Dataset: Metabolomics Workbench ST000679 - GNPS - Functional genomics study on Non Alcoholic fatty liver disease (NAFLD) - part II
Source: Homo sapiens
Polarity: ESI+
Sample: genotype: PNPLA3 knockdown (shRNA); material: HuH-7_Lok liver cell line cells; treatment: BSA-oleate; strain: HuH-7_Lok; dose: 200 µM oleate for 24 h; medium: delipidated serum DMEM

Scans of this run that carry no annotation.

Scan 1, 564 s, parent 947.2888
over 30% | 947.286
up to 5% | 59.063 601.509 929.802 602.519

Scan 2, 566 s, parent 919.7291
over 30% | 884.777 602.521
5 to 30% | 604.537 601.518 603.533 866.764 902.781
up to 5% | 630.552 576.498

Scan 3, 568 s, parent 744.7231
over 30% | 726.706 603.536 744.721
5 to 30% | 360.361 708.699 629.556
up to 5% | 378.379

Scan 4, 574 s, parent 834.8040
over 30% | 549.487 817.745 535.491 575.503
5 to 30% | 534.487 521.455 88.113 577.521 603.533 547.470 551.506
up to 5% | 563.495

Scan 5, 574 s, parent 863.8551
over 30% | 604.538 863.844 603.531 564.471
5 to 30% | 563.467 197.080 88.113 550.494 577.516 578.522 576.507 846.717 758.737 591.532 549.485 565.487
up to 5% | 776.748 575.506 591.500

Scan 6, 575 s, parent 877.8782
over 30% | 577.516 578.518 604.537 603.535 859.775
5 to 30% | 795.649 605.544 575.504 576.506 532.441 860.734 579.505 590.522
up to 5% | 102.128 592.522 531.438 564.495 549.486

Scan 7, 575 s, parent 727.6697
over 30% | 727.662
5 to 30% | 482.428 692.650 510.460 454.401 481.424 453.398 496.445 468.413 524.473 495.439
up to 5% | 509.459 467.410 523.474 538.483 314.278 538.502 315.278 452.421 710.658 313.277 537.478

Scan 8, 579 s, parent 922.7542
over 30% | 605.541 604.538 887.796
5 to 30% | 603.532 905.808 633.571 577.510 576.505
up to 5% | 632.568

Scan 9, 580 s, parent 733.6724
over 30% | 733.671 715.665 184.073
5 to 30% | 451.419 339.288 715.741 370.361 479.442 369.354
up to 5% | 716.610 348.370

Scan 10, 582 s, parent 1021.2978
over 30% | 1021.301
up to 5% | 743.613 59.063 421.342 986.858 986.870 1004.804 1003.836 961.628 783.656 743.726 631.554

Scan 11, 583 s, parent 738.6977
over 30% | 703.660 738.690
5 to 30% | 451.413 327.288 439.411 465.431 339.290 313.274 721.675

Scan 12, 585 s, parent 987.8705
over 30% | 987.862
up to 5% | 936.810 952.800 604.530 59.063 88.113 631.565 669.553 952.838 632.575 927.670 970.767 821.660 969.815 688.630 670.562 603.528 949.790 670.534

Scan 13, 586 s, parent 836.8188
over 30% | 577.518 549.487 88.113
5 to 30% | 537.458
up to 5% | 819.706 551.500

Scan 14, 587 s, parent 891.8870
over 30% | 891.883
5 to 30% | 88.113 804.779 604.537 578.520 592.501
up to 5% | 547.472 546.459 874.752 603.534 622.491 621.489 577.519 522.525 591.500 545.457 576.507 620.479 540.535 618.515 889.025 786.768

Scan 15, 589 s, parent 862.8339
over 30% | 603.534 575.502 577.518 88.113
5 to 30% | 549.486 845.728 563.471 563.519

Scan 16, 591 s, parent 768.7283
over 30% | 495.435 496.445 523.465 551.494 497.448 522.461 494.429 550.490 468.411 469.415 525.477 524.471 579.525 627.536
5 to 30% | 493.422 521.459 549.487 467.412 578.525 553.508 552.505 751.682

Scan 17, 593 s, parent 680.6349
over 30% | 663.454
5 to 30% | 680.636 607.391 551.328 495.266 409.386 439.206

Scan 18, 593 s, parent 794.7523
over 30% | 523.464 522.460 551.494 549.480 494.429 521.452 495.433 577.511 550.492 548.476
5 to 30% | 576.506 520.444 493.424 579.525 496.444 497.447 578.521 547.471 777.688 605.536 519.439 575.501

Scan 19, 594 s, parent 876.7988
over 30% | 876.789
5 to 30% | 603.512 577.518 102.128 591.533 88.113 575.496
up to 5% | 551.504 589.519 563.506 859.754 477.355 605.537 873.962 537.480 859.818 576.513 789.626 596.486 339.283 601.512 874.021

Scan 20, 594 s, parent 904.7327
over 30% | 605.520 603.530 601.519 604.522
5 to 30% | 559.472 577.520 591.531 102.129 886.794 631.521 631.554 578.526 579.526 589.514 630.522 267.231 887.774 606.556 635.502 575.496 339.292 104.071

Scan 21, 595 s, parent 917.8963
over 30% | 917.896 578.520 604.537 603.538
5 to 30% | 573.489 577.522 900.769 618.517 619.529 835.683 882.755 88.114 812.778 644.526 601.519 647.507 621.483 572.474 617.520 600.503 849.691 606.559

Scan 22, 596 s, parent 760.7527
over 30% | 184.072 742.740
5 to 30% | 760.751 376.392 374.377

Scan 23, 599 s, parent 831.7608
over 30% | 562.491 561.486
5 to 30% | 574.489 564.508 576.509 560.477 532.446 546.461 814.704 534.461 563.504 573.487 575.504 533.455 559.472 531.441 508.446 545.456 522.460 572.474 558.458 588.507

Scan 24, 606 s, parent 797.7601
over 30% | 523.464 524.468 551.494 552.496 525.477 497.446 526.482 522.456 579.522 498.449 550.489 580.526 496.441
5 to 30% | 578.521 521.454 495.440 553.508 554.509 549.488

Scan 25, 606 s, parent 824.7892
over 30% | 524.465 552.497 523.461 551.493 525.468 553.498 550.484 578.513 579.516 577.508 522.460 606.540
5 to 30% | 549.476 607.546 605.540 807.723 580.526 576.504 581.527 548.475 604.542 521.459

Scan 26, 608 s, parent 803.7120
over 30% | 803.708 549.483
5 to 30% | 521.460 575.504 547.475 577.519 603.537
up to 5% | 785.701 523.477

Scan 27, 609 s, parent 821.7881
over 30% | 550.488 522.458 549.485 576.505 521.455 548.474 578.520 575.502 547.471 604.538
5 to 30% | 524.475 577.518 523.470 804.715 603.533 313.274 819.120
up to 5% | 237.220 496.444 339.288

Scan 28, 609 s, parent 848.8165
over 30% | 577.507 576.505 548.473 549.476 575.500 547.471 605.540 604.537 831.734 550.489
5 to 30% | 551.494 603.528 602.522 574.491 522.459 846.052 523.463
up to 5% | 340.293 813.723 312.262 601.517

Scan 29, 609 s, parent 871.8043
over 30% | 602.521 604.537 574.490 601.518 572.475 854.731 548.475 573.487
5 to 30% | 603.534 550.491 571.471 547.471 600.506 549.487 339.289 628.535 599.502 598.490 576.505 836.720 575.501 340.293

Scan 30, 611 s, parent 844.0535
over 30% | 575.500
5 to 30% | 573.488 545.453 547.480 577.515 521.454 571.475 827.697 601.529 603.531
up to 5% | 549.480 339.287

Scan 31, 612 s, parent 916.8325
over 30% | 916.823 603.534
5 to 30% | 88.113 605.548 899.766 617.510
up to 5% | 577.517 616.500 881.757 604.538 631.567

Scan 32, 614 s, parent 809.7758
over 30% | 536.476 550.492 538.491 564.508 510.460 535.473 537.487 549.487 524.474 509.456 563.504
5 to 30% | 578.522 523.470 522.458 552.507 577.517 521.454 551.502 566.526 592.536
up to 5% | 792.719

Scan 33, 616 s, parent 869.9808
over 30% | 601.515 865.725 575.500 603.533 573.485
5 to 30% | 853.756 851.756 547.459 852.724 587.479 627.525 88.112 547.480 571.518 612.603 571.465 233.197 587.525 601.489 603.556 523.475 853.694

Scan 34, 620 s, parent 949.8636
over 30% | 604.538 650.521 603.534 932.778
5 to 30% | 649.520 339.290 311.237 626.523 628.537
up to 5% | 602.520 293.226 312.239 340.293

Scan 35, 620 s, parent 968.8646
over 30% | 968.858
5 to 30% | 88.113 577.520
up to 5% | 951.789 575.505 603.545 933.791 640.641 629.551 655.561 965.760 579.537 965.724 695.556 603.527 951.819

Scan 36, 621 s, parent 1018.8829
over 30% | 1001.714
5 to 30% | 88.114 550.495 549.485 958.730 577.514 603.543 575.494 549.501 603.517
up to 5% | 701.640

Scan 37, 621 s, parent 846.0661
over 30% | 577.521 575.498 547.469
5 to 30% | 573.492 549.484 829.716 603.535 523.471 576.488 828.830
up to 5% | 601.527 827.757

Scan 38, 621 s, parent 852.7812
over 30% | 852.783
5 to 30% | 552.496 551.493 579.521 578.514 580.527 553.500 581.527 577.506 550.490 606.544
up to 5% | 607.547 605.542 576.509 835.758 549.489 604.533

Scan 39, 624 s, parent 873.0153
over 30% | 603.534 573.488
5 to 30% | 549.486 601.517 575.503 855.739 599.502
up to 5% | 577.520

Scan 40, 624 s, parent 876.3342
over 30% | 576.505 604.536 575.502 577.509 603.532 605.540
5 to 30% | 578.520 602.522 579.524 858.762 859.765 550.490 601.518
up to 5% | 339.289 630.551

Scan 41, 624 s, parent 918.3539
over 30% | 613.891 918.351
5 to 30% | 614.897 612.886

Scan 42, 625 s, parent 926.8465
over 30% | 627.532 603.531 909.785 605.542 604.538 626.522 601.517 629.547 602.523
5 to 30% | 578.522 579.525 657.573 577.514 575.498 656.568 655.562 628.537 339.289 653.538 891.769 625.517 576.503

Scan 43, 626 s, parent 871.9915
over 30% | 603.532 589.520 573.487
5 to 30% | 549.495 601.513 575.493 591.522 853.781 629.531 853.745 325.276 599.495 548.476 784.609
up to 5% | 601.535 577.528 868.992 572.633 571.473 549.465

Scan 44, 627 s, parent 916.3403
over 30% | 916.339 611.878 612.885
5 to 30% | 613.890
up to 5% | 633.632 610.876 601.517 603.531 575.501 632.629 629.552

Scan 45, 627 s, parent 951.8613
over 30% | 604.539 603.535 652.539 934.795 628.539 651.535
5 to 30% | 627.536 630.555 339.290 578.521 313.254 629.551 577.517 606.552 340.293 678.555 314.257 602.521 626.522 916.786
up to 5% | 948.782 295.242

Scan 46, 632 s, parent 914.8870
over 30% | 615.534 603.534 897.791
5 to 30% | 589.519 629.550 591.534 617.549 577.519 601.519 641.550 563.503 627.534 879.781 896.877 643.564 339.290

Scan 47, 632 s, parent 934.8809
over 30% | 934.875
5 to 30% | 102.128
up to 5% | 931.787 651.528

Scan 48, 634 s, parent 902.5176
over 30% | 603.533 885.790
5 to 30% | 605.329 604.576 604.952 605.724 339.290 265.253 631.568 575.505 899.935 605.516 601.614 577.519
up to 5% | 629.552

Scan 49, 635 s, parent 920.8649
over 30% | 920.861
5 to 30% | 88.113
up to 5% | 578.516 604.546 917.945 860.763 577.508 579.540 605.537 575.492 577.532 603.524 603.549 861.758 903.924 59.064 903.875 621.546 860.808

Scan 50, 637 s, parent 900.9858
over 30% | 577.519 601.520 603.535
5 to 30% | 627.536 883.772 629.549 575.497 631.568 339.289 289.253 313.275 865.762
up to 5% | 271.243 579.533 549.489

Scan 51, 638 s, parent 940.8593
over 30% | 641.551 603.535 923.808 617.551
5 to 30% | 589.519 655.565 577.519 615.535 905.793 627.534 667.567 631.566 339.289 629.547 591.534 303.269
up to 5% | 643.566 563.505 653.550

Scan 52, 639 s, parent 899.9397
over 30% | 577.519 601.520 603.535 576.503
5 to 30% | 883.779 617.551 600.504 575.503 627.530 629.549 631.557 626.527 628.547 882.785 339.289 630.543 812.610 602.515 265.254 573.487 599.508 881.790

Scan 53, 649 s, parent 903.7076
over 30% | 604.537 603.534
5 to 30% | 886.792 605.549
up to 5% | 630.550 578.522

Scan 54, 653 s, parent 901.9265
over 30% | 603.534 602.520 604.537 601.518
5 to 30% | 578.520 577.519 619.568 884.785 628.537 576.504 630.555 631.561 575.505
up to 5% | 591.534 885.785

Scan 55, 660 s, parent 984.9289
over 30% | 685.612 603.534 967.867
5 to 30% | 661.604 660.601 713.645 575.503 657.579 684.601 659.597 631.565 683.594 949.850 606.552 607.556 629.544
up to 5% | 605.544

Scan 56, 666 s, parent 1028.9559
over 30% | 1028.945
5 to 30% | 88.113
up to 5% | 1016.884 715.655 1016.846 1025.669 633.590

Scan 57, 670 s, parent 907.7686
over 30% | 606.553 608.569 605.548 634.582 607.563
5 to 30% | 578.521 633.581 580.533 577.517 625.513 579.532 904.914
up to 5% | 603.532 662.617

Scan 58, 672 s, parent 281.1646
over 30% | 151.028 150.026 149.022
5 to 30% | 281.163 207.090 206.087
up to 5% | 122.032

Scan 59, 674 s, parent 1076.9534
over 30% | 991.864 991.903
5 to 30% | 994.898 994.866 975.886 1029.864 1018.899 1059.955 1029.828 1016.799 1059.918 1016.833 777.683 999.820 1059.888 702.649 678.545 577.516 1041.852 1041.886 999.774 1016.857

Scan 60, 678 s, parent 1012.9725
over 30% | 713.641 687.626 603.532 629.548 995.897 715.656 601.517
5 to 30% | 685.612 631.564 657.581 659.597 977.887 741.674 1009.692 339.289 739.658
up to 5% | 711.626
